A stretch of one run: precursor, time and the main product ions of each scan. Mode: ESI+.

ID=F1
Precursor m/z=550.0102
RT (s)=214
# mass/charge	height
74.9338	0.333
76.9344	0.169
90.9487	0.607
92.9472	0.343
94.9433	0.174
108.9578	0.254
115.9625	0.813
129.9891	0.202
133.9720	1.000
151.9814	0.222
185.9504	0.199
226.8973	0.159
245.9417	0.164
246.9220	0.229
247.9333	0.945
249.9339	0.234
319.9338	0.317
340.8181	0.159
358.8323	0.191
433.9424	0.164
526.9912	0.184
545.9578	0.159

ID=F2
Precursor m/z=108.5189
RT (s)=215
# mass/charge	height
77.0023	0.024
77.9993	0.089
86.0081	0.323
87.0057	1.000
87.0927	0.023
90.9484	0.082
95.0133	0.182
96.0103	0.883
97.0132	0.035
99.9484	0.112
105.0163	0.108
106.9643	0.055

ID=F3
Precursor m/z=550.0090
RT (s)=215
# mass/charge	height
74.9318	0.108
90.9484	0.481
92.9464	0.194
95.0114	0.392
100.9424	0.141
113.9652	0.148
115.9616	0.411
120.0851	0.106
133.9703	1.000
151.9820	0.325
155.9809	0.118
185.9474	0.142
212.9142	0.144
232.9203	0.130
243.8810	0.106
245.9382	0.354
246.9255	0.156
247.9328	0.587
249.9264	0.113
266.9207	0.113
283.9030	0.111
526.9931	0.280

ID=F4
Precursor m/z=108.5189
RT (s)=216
# mass/charge	height
78.0010	0.067
86.0078	0.177
87.0059	0.824
88.9532	0.032
90.9482	0.096
95.0135	0.131
96.0103	1.000
97.0133	0.022
97.9537	0.044
99.9498	0.108
101.0208	0.023
104.0178	0.036
105.0156	0.088

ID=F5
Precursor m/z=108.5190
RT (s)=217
# mass/charge	height
86.0082	0.238
87.0054	0.985
88.9538	0.028
90.9483	0.102
95.0123	0.197
96.0104	1.000
99.9488	0.097
100.9443	0.026
105.0163	0.069

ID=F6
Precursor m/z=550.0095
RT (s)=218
# mass/charge	height
74.9329	0.264
90.9487	0.227
95.0134	0.344
108.9590	0.158
113.9648	0.165
115.9618	0.654
117.9580	0.150
130.9495	0.189
131.9736	0.147
133.9725	1.000
134.9779	0.183
151.9817	0.222
185.9509	0.147
212.9172	0.168
246.9174	0.207
247.9317	0.778
250.9084	0.225
257.0462	0.147
268.9221	0.158
275.0972	0.147
393.3971	0.171
526.9969	0.382

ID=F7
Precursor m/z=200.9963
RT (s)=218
# mass/charge	height
88.9701	0.172
89.9408	0.162
90.9481	1.000
100.9452	0.232
103.9539	0.123
105.0677	0.127
108.9589	0.292
113.9679	0.158
114.9731	0.313
115.9809	0.275
117.9366	0.130
121.9559	0.162
125.9615	0.419
128.9532	0.141
131.9769	0.289
132.9705	0.137
133.9677	0.120
146.9624	0.123
148.9788	0.239
150.9845	0.218
177.9611	0.137
186.9733	0.127

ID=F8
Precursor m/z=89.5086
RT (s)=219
# mass/charge	height
74.9394	0.024
78.0017	0.047
86.0081	0.061
87.0059	1.000
87.0693	0.024

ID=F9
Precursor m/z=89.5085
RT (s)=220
# mass/charge	height
74.9987	0.030
81.9392	0.035
84.9991	0.031
85.8904	0.026
86.0078	0.177
86.0863	0.029
87.0062	1.000

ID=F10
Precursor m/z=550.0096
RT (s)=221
# mass/charge	height
74.9341	0.274
88.9537	0.151
90.9497	0.327
93.0194	0.137
95.0090	0.353
113.9644	0.132
115.9606	0.839
133.9731	1.000
135.9751	0.144
151.9821	0.286
229.9262	0.166
245.9320	0.296
247.9331	0.224
250.9164	0.161
297.9342	0.163
299.9373	0.137
317.9524	0.147
320.9194	0.180
321.9272	0.204
342.9252	0.188
451.9511	0.142
526.9943	0.154

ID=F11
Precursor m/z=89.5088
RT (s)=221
# mass/charge	height
74.9998	0.033
75.9989	0.036
77.9993	0.051
85.0015	0.026
87.0057	1.000

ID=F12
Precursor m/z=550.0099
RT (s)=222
# mass/charge	height
74.9354	0.292
90.9488	0.214
113.9689	0.109
115.9619	0.844
117.9608	0.163
121.0685	0.109
133.9710	1.000
151.9799	0.118
183.0307	0.130
197.9544	0.136
246.9164	0.163
247.9330	0.312
248.9168	0.205
256.9668	0.136
290.9351	0.123
291.0776	0.112
319.9377	0.167
341.9355	0.123
517.9970	0.116
526.9948	0.371
543.9530	0.150
545.9417	0.134

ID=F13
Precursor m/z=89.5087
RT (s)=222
# mass/charge	height
74.9983	0.077
75.9977	0.072
77.9976	0.066
84.0049	0.071
85.0055	0.097
86.0058	0.097
87.0050	1.000

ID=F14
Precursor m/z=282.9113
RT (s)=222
# mass/charge	height
89.9607	0.131
90.9485	1.000
92.9494	0.121
100.9474	0.281
102.0935	0.153
108.9570	0.364
113.9647	0.125
118.9489	0.141
131.9762	0.125
158.0035	0.147
176.0105	0.141
197.1376	0.128
206.8655	0.134
208.8859	0.460
209.8856	0.188
210.8846	0.204
224.8816	0.156
226.8931	0.351
231.9022	0.211
236.8836	0.220
241.8797	0.150
259.8923	0.156

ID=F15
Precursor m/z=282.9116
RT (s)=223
# mass/charge	height
90.9481	0.430
121.0993	0.152
132.9771	0.125
132.9950	0.122
134.9735	0.116
138.9819	0.149
141.0039	0.125
167.0123	0.131
172.8665	0.177
173.9935	0.140
187.9159	0.137
190.8750	0.281
208.8850	0.744
209.8884	0.424
213.8956	0.238
217.0133	0.116
224.8888	0.253
225.8906	0.213
226.8952	1.000
231.9019	0.174
236.8806	0.296
259.8983	0.213

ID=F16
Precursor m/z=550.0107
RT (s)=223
# mass/charge	height
74.9338	0.163
90.9462	0.132
92.9467	0.234
108.9568	0.116
115.9616	0.443
117.9627	0.108
133.9711	1.000
151.9812	0.163
185.9489	0.145
234.9653	0.094
246.9226	0.115
247.9327	0.561
248.9182	0.182
254.9795	0.145
304.9183	0.090
319.9414	0.174
321.9401	0.141
336.9756	0.089
361.9493	0.095
453.9582	0.086
527.4927	0.099
547.3876	0.095

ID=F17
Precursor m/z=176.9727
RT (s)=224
# mass/charge	height
90.9508	0.267
91.0555	1.000
94.9002	0.244
95.0082	0.155
95.0841	0.116
112.9121	0.116
113.9677	0.260
119.0504	0.233
128.9504	0.128
130.9669	0.202
131.9751	0.271
133.9706	0.132
134.9975	0.120
135.9282	0.143
135.9492	0.186
142.9678	0.163
148.0904	0.291
148.9285	0.132
150.9860	0.151
151.0722	0.171
160.9516	0.124
171.9498	0.116

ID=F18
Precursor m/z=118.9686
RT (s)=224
# mass/charge	height
76.9346	1.000
77.9425	0.142
78.0352	0.284
78.9313	0.381
84.0092	0.244
85.9448	0.097
94.9444	0.676
95.9521	0.085
96.9393	0.205
100.1074	0.131
106.0159	0.307
112.9541	0.148
113.9643	0.114
115.9637	0.284
116.9583	0.062
116.9748	0.182
118.9678	0.511

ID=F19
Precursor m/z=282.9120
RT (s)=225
# mass/charge	height
90.9485	1.000
91.0360	0.126
95.0871	0.121
100.9476	0.204
105.9667	0.126
108.9603	0.169
118.9342	0.113
131.9745	0.137
178.9959	0.161
188.8794	0.196
190.8723	0.218
204.8773	0.110
206.8733	0.151
206.8913	0.175
208.8836	0.720
215.9123	0.105
226.8949	0.441
231.8999	0.242
236.8795	0.390
257.9032	0.113
259.8946	0.199
260.8950	0.185

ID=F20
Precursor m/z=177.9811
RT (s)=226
# mass/charge	height
81.0715	0.109
88.9537	0.087
89.9423	0.076
90.9468	0.156
91.0555	1.000
97.9557	0.141
115.0561	0.101
116.9542	0.177
116.9721	0.185
118.9657	0.127
119.0508	0.120
130.9684	0.261
131.9692	0.054
146.9607	0.120
148.0916	0.301
149.9835	0.091
155.0601	0.094

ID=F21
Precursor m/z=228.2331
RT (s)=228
# mass/charge	height
74.9566	0.726
89.9434	1.000
95.9493	0.452
105.9393	0.464
105.9547	0.488
106.0794	0.536
107.9484	0.667
108.9577	0.690
113.9646	0.619
118.9681	0.690
119.9737	0.905
125.9605	0.678
128.9533	0.822
136.9555	0.869
146.9656	0.583
153.9579	0.726
163.9440	1.000
166.9830	0.714
181.9523	0.452
186.9542	0.988
212.9891	0.655
214.9847	0.512

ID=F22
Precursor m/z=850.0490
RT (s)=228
# mass/charge	height
115.9640	0.104
127.9868	0.078
133.9753	0.072
148.9791	0.066
151.9788	0.103
162.9715	0.063
175.9911	0.095
184.0747	0.108
243.9424	0.061
245.9349	0.223
246.9220	0.073
299.9238	0.082
319.9312	0.072
337.9508	0.129
411.9451	0.063
429.9585	0.066
436.9436	0.061
451.9517	0.126
675.9921	0.105
725.0098	0.066
808.0034	1.000
809.0044	0.074

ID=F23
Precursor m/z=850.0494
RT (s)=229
# mass/charge	height
95.0124	0.086
115.9631	0.100
133.9748	0.113
175.9875	0.063
212.9165	0.108
245.9337	0.201
246.9214	0.123
250.9116	0.064
254.9705	0.084
319.9292	0.097
329.9808	0.075
339.9442	0.065
359.9391	0.071
543.9629	0.070
563.9691	0.105
655.9708	0.070
675.9778	0.137
693.9938	0.114
695.9793	0.084
808.0017	1.000
809.0021	0.171
850.0414	0.078

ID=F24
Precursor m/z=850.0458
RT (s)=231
# mass/charge	height
104.9693	0.062
108.9594	0.057
109.1047	0.053
151.9893	0.062
153.0050	0.053
175.9895	0.094
184.0710	0.053
245.9396	0.100
246.9230	0.049
254.9754	0.070
297.9263	0.062
306.9102	0.074
431.9506	0.046
451.9645	0.051
543.9584	0.073
583.9726	0.084
675.9804	0.139
676.1390	0.048
693.9899	0.077
808.0029	1.000
809.0135	0.167
850.0565	0.140

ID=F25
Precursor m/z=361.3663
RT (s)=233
# mass/charge	height
91.0554	1.000
92.0576	0.069
268.3000	0.253
269.3049	0.068
361.3680	0.106

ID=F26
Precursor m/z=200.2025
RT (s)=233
# mass/charge	height
84.0803	0.307
84.9570	0.112
90.9498	0.704
100.9463	0.262
103.9542	0.150
107.9515	0.173
108.9584	0.208
114.9728	0.471
124.9726	0.114
125.9594	0.202
128.9519	0.170
130.0696	0.099
130.9676	0.161
131.9748	0.244
132.9640	0.339
133.9612	0.103
146.9687	0.099
149.9870	0.200
153.9570	0.186
176.9733	0.130
178.0201	0.114
200.2044	1.000

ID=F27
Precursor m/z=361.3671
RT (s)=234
# mass/charge	height
91.0552	1.000
92.0595	0.054
170.9123	0.029
171.0221	0.020
268.3008	0.216
269.3045	0.047
361.3654	0.065

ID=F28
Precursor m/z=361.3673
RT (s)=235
# mass/charge	height
91.0552	1.000
92.0590	0.052
131.9765	0.036
134.0984	0.021
137.0132	0.030
149.0255	0.024
161.1119	0.026
208.9320	0.026
268.2999	0.198
269.3051	0.113
292.8893	0.022
361.3648	0.083

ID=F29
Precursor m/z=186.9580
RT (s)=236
# mass/charge	height
74.9569	0.157
90.9477	0.372
91.9508	0.082
95.9530	0.150
97.9670	0.237
98.9674	0.107
100.9681	0.082
104.9468	0.087
105.0383	0.115
108.9603	0.302
113.9635	0.127
116.9726	0.087
117.9725	0.209
118.9419	0.386
118.9693	1.000
119.9737	0.504
121.9425	0.102
128.9626	0.199
131.9742	0.202
136.9524	0.172
149.9794	0.087
165.1030	0.085

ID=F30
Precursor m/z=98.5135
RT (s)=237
# mass/charge	height
74.9398	0.025
86.0078	0.049
87.0051	0.688
89.9427	0.024
90.9483	0.321
92.9498	0.024
96.0106	1.000
97.0109	0.111

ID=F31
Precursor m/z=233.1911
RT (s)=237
# mass/charge	height
79.0515	0.091
90.9483	0.391
107.0908	0.133
108.9598	0.079
130.0680	0.074
131.0878	0.082
135.1134	0.088
145.1040	0.079
146.0725	0.125
149.1013	0.085
159.0512	0.136
159.0670	0.122
163.1105	0.108
170.9208	0.079
173.0691	0.076
183.0337	0.085
201.1314	0.102
217.1627	0.221
225.8855	0.108
226.8955	0.150
227.8967	0.096
233.1910	1.000

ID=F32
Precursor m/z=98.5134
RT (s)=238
# mass/charge	height
74.9980	0.033
76.0009	0.021
84.0036	0.051
85.0039	0.020
86.0086	0.070
87.0054	0.948
87.0937	0.031
87.9853	0.023
88.0072	0.057
88.9541	0.027
90.9483	0.505
92.9496	0.029
93.0079	0.020
94.0068	0.024
96.0109	1.000
96.1100	0.022
97.0115	0.115

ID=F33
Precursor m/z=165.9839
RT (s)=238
# mass/charge	height
81.0617	0.023
83.9322	0.083
84.9595	0.130
97.9530	0.077
99.9467	0.052
102.9708	0.164
107.0582	0.056
109.0544	0.050
111.9368	0.054
115.9624	0.075
116.9700	0.048
119.9545	0.180
121.0750	0.058
124.0892	1.000
124.9653	0.060
128.9456	0.070
129.9327	0.068
139.0996	0.050
141.9537	0.077
142.9692	0.456
149.0423	0.050
154.9967	0.052

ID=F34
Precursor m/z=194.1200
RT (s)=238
# mass/charge	height
90.9504	0.107
107.0496	1.000
118.9437	0.116
129.9211	0.137
131.9784	0.122
132.9586	0.074
135.0458	0.423
135.9724	0.074
144.9969	0.092
164.9834	0.161
176.9930	0.110
188.1128	0.077

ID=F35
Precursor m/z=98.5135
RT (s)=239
# mass/charge	height
74.9389	0.021
78.0024	0.031
84.0046	0.068
85.0038	0.037
86.0063	0.050
87.0058	0.935
88.0054	0.049
88.9550	0.034
90.9491	0.568
91.9496	0.052
93.0048	0.022
95.0130	0.070
96.0104	1.000
97.0112	0.144

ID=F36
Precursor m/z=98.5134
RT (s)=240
# mass/charge	height
76.0002	0.052
76.9954	0.021
78.0011	0.037
84.0037	0.035
85.0007	0.069
86.0079	0.056
86.9481	0.022
87.0056	0.997
88.0079	0.047
88.9530	0.034
90.9491	0.530
91.9494	0.049
95.0137	0.079
96.0110	1.000
97.0103	0.088

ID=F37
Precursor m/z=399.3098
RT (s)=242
# mass/charge	height
74.9401	0.098
96.0582	0.067
116.9766	0.069
120.9967	0.067
129.9640	0.077
133.9716	0.207
149.0298	0.091
159.9723	0.146
177.0019	0.071
189.0427	0.073
201.9972	0.075
243.9479	0.179
254.9144	0.071
286.9552	0.075
287.9621	0.108
289.1328	0.077
290.7663	0.071
312.2970	0.089
355.9632	0.073
360.3437	0.087
372.7407	0.085
399.3133	1.000

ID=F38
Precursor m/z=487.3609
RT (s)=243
# mass/charge	height
81.0680	0.151
108.0557	0.203
115.9618	0.122
125.0005	0.133
131.9734	0.144
131.9893	0.122
133.0662	0.192
147.1174	0.148
148.9834	0.251
174.9386	0.114
206.9118	0.151
214.9396	0.125
215.0563	0.129
218.8591	0.133
226.9037	0.136
228.0115	0.148
244.0522	0.155
286.7994	0.225
329.1966	0.140
338.8225	0.122
420.7813	0.129
487.3631	1.000

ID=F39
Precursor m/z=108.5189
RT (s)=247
# mass/charge	height
78.0003	0.038
86.0075	0.191
87.0056	1.000
90.9489	0.111
95.0121	0.200
96.0103	0.831
97.0096	0.020
99.9493	0.048
105.0155	0.109
106.9631	0.026

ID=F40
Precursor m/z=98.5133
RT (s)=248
# mass/charge	height
78.0015	0.074
82.0664	0.049
84.0067	0.047
84.9505	0.036
86.0084	0.158
87.0047	1.000
87.1150	0.045
88.9564	0.031
90.9490	0.429
90.9879	0.042
93.9598	0.040
94.0096	0.051
95.0120	0.047
96.0106	0.701
97.0107	0.100

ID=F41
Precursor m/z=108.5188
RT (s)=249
# mass/charge	height
74.9992	0.035
77.9990	0.030
84.0038	0.022
85.9809	0.027
86.0076	0.128
87.0053	1.000
90.9480	0.144
95.0136	0.206
96.0109	0.800
97.0105	0.033
99.9506	0.142
105.0158	0.126
106.0170	0.037
106.9628	0.028

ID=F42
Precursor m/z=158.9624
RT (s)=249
# mass/charge	height
76.9359	0.127
89.9410	0.087
90.9483	1.000
91.9568	0.146
99.9504	0.134
100.9436	0.102
108.9596	0.068
112.9526	0.152
113.9628	0.342
114.9728	0.109
115.0511	0.112
116.9710	0.081
119.9990	0.109
125.9614	0.180
126.9709	0.096
131.9745	0.298
133.0313	0.084
135.9516	0.087
135.9715	0.084
146.9612	0.093
146.9824	0.134
153.9554	0.130

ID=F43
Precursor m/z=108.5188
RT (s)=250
# mass/charge	height
74.9994	0.040
77.9992	0.081
86.0072	0.275
87.0053	1.000
90.9491	0.117
95.0127	0.232
96.0107	0.819
97.0115	0.033
97.9326	0.024
99.9490	0.074
105.0168	0.128

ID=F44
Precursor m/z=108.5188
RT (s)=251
# mass/charge	height
78.0012	0.039
84.0044	0.030
86.0079	0.244
86.9752	0.023
87.0052	0.989
90.9490	0.106
95.0138	0.195
96.0105	1.000
97.0111	0.035
97.9540	0.030
98.9518	0.027
99.9489	0.098
105.0161	0.138
106.9645	0.035

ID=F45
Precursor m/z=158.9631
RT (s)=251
# mass/charge	height
74.9528	0.082
76.9339	0.069
88.0778	0.163
90.9491	1.000
94.9442	0.335
99.9510	0.107
107.9532	0.155
108.9604	0.142
113.9636	0.279
117.9504	0.124
125.9558	0.047
127.9666	0.129
131.9763	0.219
133.9564	0.159
135.9720	0.069
148.9752	0.275
153.9605	0.133

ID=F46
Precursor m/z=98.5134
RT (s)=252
# mass/charge	height
74.9505	0.083
74.9977	0.206
82.0025	0.078
82.9984	0.095
83.0858	0.080
86.9481	0.115
87.0051	0.785
88.9541	0.168
90.9484	1.000
91.9514	0.155
92.9495	0.065
94.0073	0.045
96.0110	0.955
97.0110	0.356

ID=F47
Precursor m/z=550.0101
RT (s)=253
# mass/charge	height
80.9506	0.251
90.9495	0.544
91.0582	0.228
95.0119	0.572
102.0904	0.186
115.9616	0.721
133.9716	1.000
151.9807	0.270
156.9773	0.219
168.0202	0.251
169.0273	0.191
184.0771	0.214
188.9303	0.205
229.9181	0.191
232.9120	0.302
247.9355	0.386
250.9106	0.312
259.0488	0.186
261.0545	0.186
285.2801	0.260
299.9443	0.205
339.9151	0.195

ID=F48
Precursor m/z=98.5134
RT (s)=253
# mass/charge	height
74.9394	0.066
75.0010	0.116
78.0009	0.220
80.9330	0.078
84.0050	0.099
84.9477	0.089
86.0082	0.104
87.0054	0.808
87.0399	0.089
87.0767	0.071
87.1211	0.063
88.0066	0.063
88.9496	0.066
90.9492	1.000
92.9465	0.066
95.0134	0.078
96.0100	0.539
97.0115	0.716

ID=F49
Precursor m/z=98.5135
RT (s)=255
# mass/charge	height
80.9443	0.024
81.9986	0.073
84.0023	0.065
86.0066	0.099
87.0055	1.000
88.9504	0.085
90.9496	0.451
93.9535	0.042
94.0065	0.053
95.0120	0.075
96.0107	0.737
97.0089	0.261

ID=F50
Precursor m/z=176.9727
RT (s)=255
# mass/charge	height
90.9477	0.194
91.0560	1.000
94.9024	0.188
95.9029	0.049
100.9164	0.058
100.9508	0.139
107.9536	0.075
112.9127	0.121
113.9639	0.075
116.9615	0.066
116.9758	0.087
117.9353	0.087
119.0513	0.084
120.0565	0.092
120.9518	0.092
126.9661	0.078
130.9539	0.075
135.9288	0.095
141.9544	0.110
145.9310	0.095
148.0872	0.087
149.0862	0.095

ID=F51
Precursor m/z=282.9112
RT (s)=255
# mass/charge	height
84.9605	0.126
90.9482	1.000
100.9460	0.173
108.9613	0.398
113.9660	0.144
131.9743	0.131
190.8719	0.126
206.8665	0.210
206.8872	0.153
208.8830	0.532
209.8872	0.141
210.9008	0.134
218.8695	0.198
224.8964	0.188
226.8942	0.460
228.8974	0.129
231.9008	0.220
236.8781	0.309
237.8773	0.144
241.8903	0.131
254.8881	0.136
259.8913	0.136

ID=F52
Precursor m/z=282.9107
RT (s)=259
# mass/charge	height
90.9491	1.000
95.0840	0.319
113.9615	0.256
129.0762	0.173
144.9972	0.244
178.9894	0.157
190.8777	0.177
191.8772	0.161
206.8872	0.209
208.8857	0.736
209.8811	0.157
210.9029	0.303
213.8901	0.157
215.9119	0.157
218.8711	0.169
226.8913	0.307
229.8908	0.189
230.8852	0.173
231.9029	0.232
236.8818	0.540
247.9250	0.177
257.9006	0.157

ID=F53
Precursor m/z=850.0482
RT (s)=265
# mass/charge	height
95.0125	0.099
135.1221	0.084
153.0951	0.086
155.0043	0.102
165.0941	0.076
184.0755	0.184
234.1155	0.074
243.9384	0.093
245.9347	0.170
248.9185	0.147
317.9301	0.104
319.9312	0.104
320.9258	0.076
359.9471	0.131
523.9614	0.158
543.9556	0.073
583.9616	0.090
675.9764	0.180
807.8788	0.077
807.9988	1.000
809.0031	0.283
850.0535	0.096

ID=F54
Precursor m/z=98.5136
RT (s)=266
# mass/charge	height
74.9372	0.067
79.0040	0.182
80.9752	0.172
84.0053	0.111
85.0090	0.098
87.0049	1.000
88.0050	0.138
90.9492	0.276
92.9437	0.148
93.9567	0.074
96.0097	0.609
97.0111	0.121

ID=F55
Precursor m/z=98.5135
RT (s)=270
# mass/charge	height
74.9527	0.104
74.9987	0.090
85.0047	0.128
86.0517	0.069
87.0046	1.000
88.0059	0.315
88.9505	0.076
90.9333	0.121
90.9487	0.585
93.0080	0.159
94.0104	0.142
95.0116	0.128
96.0100	0.398
97.0110	0.882

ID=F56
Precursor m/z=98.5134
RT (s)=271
# mass/charge	height
74.9385	0.104
84.0060	0.265
86.0016	0.130
87.0048	0.948
89.9531	0.222
90.9493	0.787
92.9499	0.370
94.0060	0.217
94.9446	0.174
96.0108	1.000
97.0103	0.483

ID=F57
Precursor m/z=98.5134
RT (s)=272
# mass/charge	height
74.9976	0.154
78.0027	0.189
78.9931	0.087
87.0055	1.000
88.0037	0.291
89.9526	0.102
90.9489	0.834
92.9475	0.071
96.0099	0.350
97.0098	0.449

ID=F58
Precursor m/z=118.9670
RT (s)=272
# mass/charge	height
76.9362	0.383
77.9397	0.185
91.0552	0.137
93.9477	0.281
94.9441	1.000
96.9409	0.205
101.9504	0.226
105.9383	0.116
106.0137	0.205
107.9510	0.171
112.9534	0.466
116.9574	0.233
116.9744	0.185
118.9702	0.219

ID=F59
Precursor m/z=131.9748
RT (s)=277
# mass/charge	height
88.0066	0.321
89.0025	0.115
92.9490	0.058
97.0117	1.000
97.9879	0.112
98.0076	0.238
98.9514	0.148
106.0172	0.318
107.0181	0.112
116.9697	0.082
121.9687	0.770
122.9697	0.085
123.9685	0.074

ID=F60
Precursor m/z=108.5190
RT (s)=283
# mass/charge	height
74.9980	0.130
80.9399	0.172
86.0064	0.167
87.0046	1.000
93.0106	0.367
96.0097	0.530
97.0105	0.428
97.9535	0.163
98.0088	0.130
98.9523	0.316

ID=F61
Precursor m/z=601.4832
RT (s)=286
# mass/charge	height
151.0237	0.109
169.0302	0.102
179.0038	0.134
180.9836	0.137
182.9959	0.226
194.9966	0.398
196.9867	0.093
197.0109	1.000
198.9904	0.615
199.9923	0.173
210.9927	0.222
213.0068	0.528
214.0077	0.101
214.9865	0.541
215.9890	0.189
216.9911	0.186
229.0020	0.877
231.0081	0.184
232.9946	0.382
247.0128	0.472
267.0862	0.141
601.4886	0.576

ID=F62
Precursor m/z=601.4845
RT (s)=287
# mass/charge	height
81.0721	0.081
164.9859	0.095
179.0025	0.186
180.0050	0.114
180.9838	0.183
182.9995	0.157
194.9954	0.356
196.9770	0.121
197.0139	0.744
198.9922	0.427
200.9893	0.145
210.9954	0.081
213.0076	0.788
214.0066	0.191
214.9890	0.353
229.0031	1.000
229.9995	0.096
231.0124	0.157
247.0132	0.334
248.9957	0.090
267.0904	0.193
601.4852	0.272

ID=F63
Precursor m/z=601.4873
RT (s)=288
# mass/charge	height
179.0002	0.153
180.9846	0.279
182.9973	0.225
194.9975	0.278
196.9769	0.261
197.0134	0.953
198.0126	0.278
198.9935	0.475
200.9897	0.155
210.9930	0.221
213.0074	1.000
214.0074	0.153
214.9878	0.182
215.0080	0.142
215.9875	0.166
229.0022	0.873
230.0052	0.182
231.0120	0.144
232.9977	0.181
247.0118	0.425
283.0900	0.171
601.4950	0.329

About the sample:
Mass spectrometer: maXis
Run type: blank
Project: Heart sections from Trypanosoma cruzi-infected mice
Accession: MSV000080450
